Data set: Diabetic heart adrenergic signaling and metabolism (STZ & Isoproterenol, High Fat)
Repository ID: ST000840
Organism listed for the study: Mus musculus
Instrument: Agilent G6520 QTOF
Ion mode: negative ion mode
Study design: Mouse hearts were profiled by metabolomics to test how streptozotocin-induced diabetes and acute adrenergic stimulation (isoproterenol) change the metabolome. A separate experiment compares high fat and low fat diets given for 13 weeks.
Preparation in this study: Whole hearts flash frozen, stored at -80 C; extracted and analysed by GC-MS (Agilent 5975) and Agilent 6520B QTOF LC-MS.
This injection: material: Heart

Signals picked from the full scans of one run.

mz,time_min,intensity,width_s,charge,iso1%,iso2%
235.000,31.39,7.0e2,27,-,-,-
111.002,31.40,1.0e3,44,-,-,-
192.071,31.40,7.8e2,32,-,-,-
209.073,31.42,9.6e2,9,-,-,-
291.102,31.42,7.4e2,12,-,-,-
335.903,31.42,7.0e2,19,-,-,-
248.976,31.43,1.4e3,7,-,-,-
380.980,31.43,1.0e3,8,-,-,-
260.921,31.43,1.0e3,112,-,-,-
337.899,31.47,7.7e2,62,-,-,-
392.292,31.48,1.3e3,81,-,-,-
316.883,31.50,1.0e3,60,1,34,-
265.028,31.50,7.2e2,53,-,-,-
430.979,31.52,8.9e2,49,-,-,-
327.029,31.53,8.5e2,22,-,-,-
407.163,31.53,7.1e2,11,-,-,-
198.958,31.58,1.5e3,17,-,-,-
156.951,31.58,9.5e2,31,-,-,-
195.815,31.62,7.4e2,9,-,-,-
195.909,31.63,1.6e3,88,-,-,-
330.977,31.65,9.6e2,6,-,-,-
230.918,31.65,8.1e2,142,-,-,-
318.884,31.67,8.9e2,51,-,-,-
280.986,31.67,7.2e2,45,-,-,-
274.057,31.68,9.9e2,37,-,-,-
447.274,31.68,6.9e2,11,-,-,-
407.156,31.70,7.0e2,7,-,-,-
389.312,31.72,9.1e2,14,-,-,-
287.914,31.72,7.9e2,17,-,-,-
396.863,31.72,7.3e2,25,-,-,-
136.891,31.73,1.2e3,10,-,-,-
188.941,31.73,7.8e2,50,-,-,-
256.238,31.75,7.3e2,27,-,-,-
257.927,31.77,1.5e3,15,-,-,-
350.860,31.77,7.0e2,35,-,-,-
292.893,31.78,1.1e3,41,-,-,-
345.090,31.78,1.0e3,53,-,-,-
444.133,31.80,7.2e2,34,-,-,-
177.043,31.82,1.4e3,87,-,-,-
265.150,31.82,1.0e3,40,-,-,-
